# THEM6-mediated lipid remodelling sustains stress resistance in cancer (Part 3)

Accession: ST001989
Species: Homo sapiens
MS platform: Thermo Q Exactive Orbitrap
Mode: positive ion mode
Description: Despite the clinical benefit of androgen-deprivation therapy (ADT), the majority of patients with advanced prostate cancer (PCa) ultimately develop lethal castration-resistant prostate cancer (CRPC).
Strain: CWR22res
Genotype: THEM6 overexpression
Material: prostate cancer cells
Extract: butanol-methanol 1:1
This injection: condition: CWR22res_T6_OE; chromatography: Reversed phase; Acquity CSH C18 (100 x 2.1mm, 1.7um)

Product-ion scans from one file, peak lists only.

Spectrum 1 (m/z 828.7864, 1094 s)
mz,intensity
83.9502,3
138.8374,3
142.9475,21
173.9173,4
196.2118,4
240.9242,100
277.3235,4
283.3559,4
338.9008,60
827.2069,5

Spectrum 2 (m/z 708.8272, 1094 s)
mz,intensity
63.0178,2
83.0033,2
120.9657,64
142.0233,3
218.9423,100
301.9170,3
376.7753,3
648.9487,3

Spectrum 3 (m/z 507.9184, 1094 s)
mz,intensity
98.9838,10
99.9063,1
106.1256,1
116.0104,100
116.0438,1
196.9604,34
250.1973,2

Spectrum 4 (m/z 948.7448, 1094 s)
mz,intensity
75.9304,6
77.0643,7
91.0810,7
168.0032,9
262.9058,76
360.8828,100
458.8578,26
743.3661,11
797.2969,10
911.9179,10

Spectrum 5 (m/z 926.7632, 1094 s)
mz,intensity
64.9953,9
99.1335,10
102.0748,10
142.9474,15
144.1204,9
199.1402,10
240.9242,97
338.9004,100
436.8757,26
507.1188,10
625.0457,10

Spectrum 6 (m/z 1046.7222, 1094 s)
mz,intensity
95.8813,12
140.8164,13
262.9061,55
360.8832,100
398.3339,17
458.8582,69
780.1523,16
791.2504,19
899.7891,17

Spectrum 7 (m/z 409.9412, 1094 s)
mz,intensity
56.0591,1
98.9837,12
116.0104,100
116.0372,2
164.0441,2
190.8123,2
196.9607,23
392.6707,2
408.0489,2

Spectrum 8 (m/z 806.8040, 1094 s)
mz,intensity
85.8884,5
99.0969,4
120.9657,53
159.8792,5
218.9423,100
252.0078,5
267.1516,5
316.9192,8
403.7742,6
671.4821,6

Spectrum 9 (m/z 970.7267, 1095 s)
mz,intensity
94.9933,9
137.9445,12
154.0654,12
184.2197,11
330.0909,12
382.8631,100
457.4257,13
480.8407,32
677.4935,15

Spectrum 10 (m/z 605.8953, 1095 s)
mz,intensity
92.0332,2
98.9837,8
116.0104,100
191.2413,2
196.9606,43
294.9372,4
296.3239,2
315.9235,2
325.6589,2
338.1879,2
397.6862,2

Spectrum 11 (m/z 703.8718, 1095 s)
mz,intensity
83.9908,3
98.9841,7
116.0103,100
130.9821,3
148.8771,3
196.9605,51
213.9874,7
294.9384,9
309.6694,3

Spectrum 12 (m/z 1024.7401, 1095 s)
mz,intensity
87.9934,8
142.9475,13
240.9237,44
338.8999,100
436.8767,36
640.6591,11
968.5850,12

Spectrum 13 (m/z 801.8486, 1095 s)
mz,intensity
98.9837,11
105.0401,6
109.0168,8
116.0104,100
170.0402,7
196.9606,73
213.9872,9
217.9753,7
294.9367,21
311.9639,10
388.2211,9
463.3473,9

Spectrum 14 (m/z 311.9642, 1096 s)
mz,intensity
98.9837,11
100.8519,2
116.0104,100
196.9608,6

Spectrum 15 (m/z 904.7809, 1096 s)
mz,intensity
120.9658,40
125.9209,7
152.8759,6
159.1717,7
218.9421,100
415.1183,10
670.8268,9
695.9126,9
781.0211,8

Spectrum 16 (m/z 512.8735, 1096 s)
mz,intensity
59.9695,1
85.8889,2
120.9657,100
142.9642,1
143.0263,2
216.8572,2
218.9221,3
218.9422,44
225.9146,2

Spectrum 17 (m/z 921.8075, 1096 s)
mz,intensity
68.9499,5
120.9653,37
172.0197,7
218.9422,100
268.7609,8
316.9205,11
414.8952,25

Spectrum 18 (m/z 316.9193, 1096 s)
mz,intensity
62.7042,2
69.7838,2
71.1079,2
84.4020,2
91.2938,4
120.9657,100
146.9258,2
254.4137,2
296.9978,2

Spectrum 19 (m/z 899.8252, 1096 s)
mz,intensity
114.1049,10
116.0104,100
196.9607,66
202.7900,11
213.9882,12
256.7372,10
294.9364,24
569.4045,11

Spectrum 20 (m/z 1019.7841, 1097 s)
mz,intensity
120.9660,31
134.0830,10
152.8519,9
218.9426,100
316.9185,20
377.6630,8
414.8943,36
871.1310,10

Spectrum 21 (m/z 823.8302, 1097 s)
mz,intensity
80.9211,3
120.9656,44
218.9423,100
243.9326,4
316.9189,11
318.1242,5
414.8964,8
453.8307,4
458.5182,4
515.3205,4
557.1913,5
583.3042,4

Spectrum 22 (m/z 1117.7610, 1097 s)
mz,intensity
120.9653,34
120.9801,14
212.2088,13
218.9421,100
257.2277,14
285.8669,14
292.8043,13
316.9193,24
407.4535,15
414.8947,65
766.2218,16
771.5899,17
898.5824,14

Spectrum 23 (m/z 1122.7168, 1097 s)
mz,intensity
240.9243,35
338.9003,100
436.8781,74
589.5894,21
768.4238,22
875.5858,21

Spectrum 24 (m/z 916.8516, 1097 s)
mz,intensity
116.0103,100
118.9731,12
185.8109,10
196.9599,56
213.9878,14
278.1503,12
289.1882,9
294.9368,41
311.9629,16
453.2004,11
483.3967,11
521.8141,13
643.3832,12

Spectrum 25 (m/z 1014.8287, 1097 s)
mz,intensity
116.0104,100
196.9605,47
210.1319,17
213.9873,28
294.9362,38
392.9108,24
483.8342,21
606.6543,17
868.5944,16

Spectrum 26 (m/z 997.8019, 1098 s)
mz,intensity
116.0105,100
196.9606,96
285.2402,23
294.9374,47

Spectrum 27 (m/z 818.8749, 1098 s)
mz,intensity
93.8905,4
116.0104,100
196.9612,40
213.9881,13
294.9365,24
311.9637,17
323.7444,6
331.7653,6
422.3545,7
614.7675,6

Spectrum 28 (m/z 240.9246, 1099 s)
mz,intensity
62.1115,1
91.2923,3
92.3851,1
112.5253,1
124.9376,4
142.9476,100

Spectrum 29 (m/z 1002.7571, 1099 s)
mz,intensity
71.0853,15
72.0117,13
97.0900,15
120.9658,23
218.9233,20
218.9417,100
406.3654,18
479.2488,16
641.7614,15
862.5165,18
913.8437,16

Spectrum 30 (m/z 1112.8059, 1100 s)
mz,intensity
112.1063,27
116.0103,100
196.9604,58
213.9866,55
236.8543,33
294.9362,60
322.9016,34
392.9124,53
505.0356,29

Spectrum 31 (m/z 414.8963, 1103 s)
mz,intensity
120.9658,100
218.9422,16

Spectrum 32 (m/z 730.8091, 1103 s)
mz,intensity
108.0988,6
142.9475,36
240.9242,100
276.7054,8
295.2892,9
338.9022,43
432.4788,8
512.9730,8
654.6297,8
725.6496,10

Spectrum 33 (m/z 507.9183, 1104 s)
mz,intensity
97.0201,1
98.9837,10
116.0104,100
196.9605,31
213.9875,2
234.9901,1
294.9361,2
312.2811,1

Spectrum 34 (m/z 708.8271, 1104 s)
mz,intensity
56.9886,3
95.9664,4
120.9658,70
218.9423,100
227.2898,4
277.9323,4
285.8235,5
310.1782,5
347.1126,5

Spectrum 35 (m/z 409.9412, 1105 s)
mz,intensity
98.9837,13
116.0105,100
128.1104,2
196.9602,17
339.0408,3

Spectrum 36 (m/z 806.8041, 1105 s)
mz,intensity
117.0566,9
120.9653,53
178.0446,9
180.9231,9
218.9424,100
302.3672,10
448.3145,10
471.3546,12

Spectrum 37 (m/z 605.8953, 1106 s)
mz,intensity
92.9954,2
93.0012,2
98.9839,9
116.0104,100
191.1120,3
194.1822,3
196.9607,45
227.1466,3
240.2564,3
377.3376,3
428.2438,4
453.5115,3
455.1619,3
462.3194,3

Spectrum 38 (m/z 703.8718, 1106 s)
mz,intensity
98.9837,6
116.0103,100
196.9607,49
231.7944,4
294.9393,9
687.3647,5

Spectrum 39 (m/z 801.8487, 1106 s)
mz,intensity
56.0616,9
98.9842,16
116.0103,100
184.8924,9
196.9595,55
258.2323,12
294.9389,22
342.3493,12
355.6784,12
501.4339,13

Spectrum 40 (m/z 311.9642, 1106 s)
mz,intensity
88.1087,6
98.9839,12
116.0103,100
123.1332,6
161.9619,7
172.1669,8
190.0132,6
195.8428,6
215.2569,7
238.2027,7

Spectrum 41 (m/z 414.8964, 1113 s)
mz,intensity
63.9673,2
90.9956,2
120.9658,100
218.9422,16
316.1263,2
322.9675,2

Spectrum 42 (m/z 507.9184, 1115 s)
mz,intensity
98.9836,7
116.0103,100
154.8823,3
196.9606,33
228.2749,3
282.7513,3
354.7090,3
366.0853,4

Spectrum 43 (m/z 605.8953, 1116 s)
mz,intensity
71.0652,5
108.9153,7
116.0103,100
196.9604,46
471.6511,6

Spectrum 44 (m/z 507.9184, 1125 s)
mz,intensity
98.9839,7
116.0104,100
123.8547,4
151.8841,4
196.9603,40
256.0509,5
